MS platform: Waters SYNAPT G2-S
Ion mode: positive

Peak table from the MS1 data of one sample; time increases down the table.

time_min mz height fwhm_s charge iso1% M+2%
4.07 701.3963 9.5e2 37 - - -
4.07 366.1597 6.6e2 185 - - -
4.07 665.4545 6.5e2 86 - - -
4.07 441.2948 6.5e2 57 - - -
4.07 804.6421 6.1e2 45 - - -
4.07 614.1835 5.7e2 86 - - -
4.07 844.6948 5.3e2 44 - - -
4.07 782.1565 5.0e2 36 - - -
4.07 523.5982 4.5e2 42 - - -
4.07 794.7184 4.0e2 94 - - -
4.07 149.0604 3.4e2 42 - - -
4.13 167.1543 1.2e3 155 - - -
4.13 640.5835 6.2e2 114 - - -
4.13 283.1750 4.9e2 62 - - -
4.13 787.6251 4.4e2 37 - - -
4.21 487.5045 1.0e3 176 - - -
4.21 839.6193 7.7e2 167 - - -
4.21 270.2170 5.6e2 66 - - -
4.21 561.3699 5.2e2 54 - - -
4.21 749.5205 4.7e2 54 - - -
4.21 774.5696 3.6e2 22 - - -
4.21 820.7365 3.5e2 45 - - -
4.21 287.1243 3.0e2 25 - - -
4.27 399.2484 1.0e3 123 - - -
4.27 311.2036 7.1e2 237 - - -
4.27 437.2037 6.7e2 111 - - -
4.27 193.1450 5.6e2 168 - - -
4.27 431.3903 5.3e2 94 - - -
4.27 401.2686 5.1e2 49 - - -
4.27 608.3796 5.0e2 57 - - -
4.27 848.7654 4.9e2 62 - - -
4.27 799.6140 4.7e2 69 - - -
4.27 237.1575 4.6e2 37 - - -
4.27 731.5303 4.5e2 61 - - -
4.27 195.1218 4.5e2 49 - - -
4.27 577.5175 4.4e2 98 - - -
4.27 256.2632 4.4e2 62 - - -
4.27 810.7486 3.6e2 57 - - -
4.27 696.4324 3.4e2 20 - - -
4.35 362.3673 6.4e2 200 - - -
